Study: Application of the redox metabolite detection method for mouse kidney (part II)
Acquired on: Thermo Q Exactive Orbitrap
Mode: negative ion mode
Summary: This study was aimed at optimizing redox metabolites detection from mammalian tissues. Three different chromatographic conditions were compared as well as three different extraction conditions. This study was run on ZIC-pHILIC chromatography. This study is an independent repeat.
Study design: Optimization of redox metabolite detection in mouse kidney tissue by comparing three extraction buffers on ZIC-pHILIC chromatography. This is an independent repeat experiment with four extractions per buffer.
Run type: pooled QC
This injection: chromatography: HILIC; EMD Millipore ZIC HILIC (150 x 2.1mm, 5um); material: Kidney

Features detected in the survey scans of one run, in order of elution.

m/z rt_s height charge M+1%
143.108 15 9.3e5 - -
114.936 15 1.6e5 - -
100.986 18 9.4e5 - -
135.971 23 5.5e5 - -
96.977 24 2.4e5 - -
143.108 29 9.0e5 - -
86.000 35 9.2e4 - -
91.022 36 6.1e5 - -
96.977 39 2.5e5 - -
91.022 47 6.5e5 - -
232.925 50 9.0e4 - -
96.977 54 2.7e5 - -
143.108 57 9.4e5 - -
116.960 66 4.7e5 - -
96.977 66 2.6e5 - -
91.022 68 6.8e5 - -
166.054 68 4.9e5 - -
117.929 69 8.8e4 - -
135.971 71 5.7e5 - -
169.087 71 8.8e4 - -
143.108 72 9.1e5 - -
85.030 74 1.6e5 - -
94.993 80 9.0e4 - -
91.022 84 6.4e5 - -
116.960 86 4.4e5 - -
294.904 93 7.6e4 - -
86.000 95 1.1e5 - -
143.108 96 8.7e5 - -
105.936 96 2.0e5 - -
146.966 96 1.8e5 - -
123.902 99 1.3e5 - -
143.108 101 8.9e5 - -
107.934 102 9.7e4 - -
485.249 104 3.0e5 - -
832.516 104 2.3e5 - -
839.494 104 2.2e5 - -
592.364 104 1.6e5 - -
392.761 104 1.1e5 - -
593.370 104 1.1e5 2 54
461.249 105 9.1e5 2 54
